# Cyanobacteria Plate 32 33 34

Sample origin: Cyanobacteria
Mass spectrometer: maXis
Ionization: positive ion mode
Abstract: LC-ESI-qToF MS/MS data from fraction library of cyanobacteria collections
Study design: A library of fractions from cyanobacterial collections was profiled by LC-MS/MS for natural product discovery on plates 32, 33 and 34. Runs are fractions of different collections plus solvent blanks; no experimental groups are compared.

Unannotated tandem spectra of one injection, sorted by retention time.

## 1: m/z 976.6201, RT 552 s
# mass/charge  Relative
111.0404  53
129.0562  100
201.1131  67
215.1282  55
255.1608  58
401.2141  55
415.2509  86
615.3262  84
973.5904  93

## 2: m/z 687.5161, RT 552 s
# mass/charge  Relative
156.1380  8
200.1647  100
201.1674  12
233.1890  3
670.4901  19
671.4933  8
687.5156  22

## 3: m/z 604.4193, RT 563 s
# mass/charge  Relative
200.1633  3
202.1732  2
223.1535  2
238.1421  2
266.1769  2
282.1728  2
403.2511  3
431.2788  2
492.2866  2
604.4182  100

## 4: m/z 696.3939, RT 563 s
# mass/charge  Relative
362.2338  3
387.2537  3
491.2986  100
492.3007  33
493.3039  4
523.2700  9
692.4752  10
693.4724  6
696.3940  60

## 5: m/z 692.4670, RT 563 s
# mass/charge  Relative
131.0729  11
165.0908  9
206.1051  36
208.0947  11
319.2286  9
363.2547  16
382.1912  10
383.2760  14
491.2986  100
692.4724  67

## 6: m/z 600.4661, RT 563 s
# mass/charge  Relative
144.1013  6
147.0693  4
156.1364  5
200.1644  100
201.1665  20
255.1438  4
582.4382  26
583.4370  14
584.4410  6
597.4083  4

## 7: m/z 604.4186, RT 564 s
# mass/charge  Relative
200.1656  2
255.1505  1
266.1739  2
282.1671  2
326.2017  1
354.2205  2
431.2800  3
492.3005  1
532.3187  1
604.4187  100

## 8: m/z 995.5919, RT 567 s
# mass/charge  Relative
145.0992  4
197.1206  2
201.1112  2
215.1418  2
216.1287  2
341.2616  3
415.2336  3
869.4549  2
993.6274  3
995.5899  100

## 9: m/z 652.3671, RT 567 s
# mass/charge  Relative
191.0656  6
447.2722  100
448.2762  25
465.2421  7
479.2458  8
567.3051  7
593.3019  6
649.4487  36
650.4500  13
652.3687  74

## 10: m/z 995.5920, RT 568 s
# mass/charge  Relative
111.0497  1
129.0560  2
341.2652  2
401.2213  1
415.2316  2
655.3252  2
991.6521  2
992.6555  2
995.5930  100

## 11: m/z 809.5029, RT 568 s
# mass/charge  Relative
120.0840  2
147.0811  1
233.1542  18
234.1582  2
277.1807  4
509.3093  2
510.3084  3
537.3054  3
538.2961  2
809.5005  100

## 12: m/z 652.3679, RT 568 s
# mass/charge  Relative
447.2708  100
448.2786  29
465.2332  20
521.2839  21
549.2833  28
566.2863  27
593.2769  25
635.2909  21
649.4459  20
652.3669  74

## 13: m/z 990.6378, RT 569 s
# mass/charge  Relative
129.0522  83
197.1155  80
201.1123  94
215.1290  96
341.2701  65
415.2321  82
615.3420  57
990.6254  100

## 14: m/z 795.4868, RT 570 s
# mass/charge  Relative
793.4710  10
793.6072  5
795.4855  100

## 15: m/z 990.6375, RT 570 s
# mass/charge  Relative
201.1136  48
215.1293  100
329.1624  25
341.2704  36
373.1977  36
429.2463  38
615.3373  54
629.3556  27
698.4016  28
990.6329  76

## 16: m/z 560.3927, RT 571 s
# mass/charge  Relative
101.0614  4
196.0880  6
200.1619  6
224.1292  5
241.1282  4
326.1945  4
327.2496  6
415.2349  6
448.2696  15
560.3914  100

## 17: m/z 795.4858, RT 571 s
# mass/charge  Relative
273.1509  7
792.5338  6
795.4852  100

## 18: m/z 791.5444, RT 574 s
# mass/charge  Relative
216.1417  100
217.1444  10
218.1368  4
415.2343  3
791.5443  10

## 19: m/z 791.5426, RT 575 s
# mass/charge  Relative
160.0795  5
216.1413  100
217.1444  14
791.5403  10

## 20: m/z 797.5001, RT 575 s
# mass/charge  Relative
216.1422  32
217.1437  11
218.1350  15
455.2111  7
581.3669  21
582.3641  14
607.3801  31
608.3812  12
795.4866  100
797.4982  74

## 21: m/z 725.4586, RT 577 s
# mass/charge  Relative
217.1248  6
233.1511  11
278.1899  6
337.1126  4
721.5022  9
722.4493  5
722.5203  6
723.4321  4
725.4576  100

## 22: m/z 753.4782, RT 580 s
# mass/charge  Relative
216.1414  23
217.1460  12
218.1402  23
537.3414  60
538.3444  24
563.3579  56
564.3604  16
749.5103  6
750.5066  7
753.4771  100

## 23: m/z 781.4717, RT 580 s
# mass/charge  Relative
263.1767  5
655.3480  6
781.4727  100

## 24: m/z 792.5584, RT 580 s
# mass/charge  Relative
163.1127  20
193.0847  19
216.1417  100
219.1750  78
220.1773  21
233.1959  17
249.1486  29
277.2176  19
305.2117  30
792.5607  84

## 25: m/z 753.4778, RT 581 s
# mass/charge  Relative
216.1428  14
217.1416  9
218.1397  13
219.1408  9
537.3400  34
538.3396  14
563.3566  45
564.3616  14
565.3658  9
753.4768  100

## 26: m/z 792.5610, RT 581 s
# mass/charge  Relative
160.0809  15
164.1150  17
216.1417  88
217.1419  19
219.1747  100
220.1785  13
249.1484  23
306.2088  19
790.5284  20
792.5605  62

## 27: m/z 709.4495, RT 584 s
# mass/charge  Relative
216.1430  14
217.1441  16
218.1363  24
219.1391  8
493.3132  87
494.3161  38
519.3282  62
520.3307  24
521.3370  6
709.4513  100

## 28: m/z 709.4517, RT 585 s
# mass/charge  Relative
216.1407  17
217.1447  11
218.1384  8
219.1384  5
493.3153  66
494.3171  24
519.3313  52
520.3344  16
521.3402  4
709.4510  100

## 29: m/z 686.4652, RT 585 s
# mass/charge  Relative
156.1387  5
160.0815  6
172.0991  6
216.1415  100
217.1452  14
218.1368  12
686.4716  7

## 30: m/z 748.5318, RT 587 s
# mass/charge  Relative
163.1093  13
216.1424  100
216.1840  6
217.1450  33
218.1375  12
219.1723  24
220.1799  7
305.2078  6
537.3399  5
748.5304  20
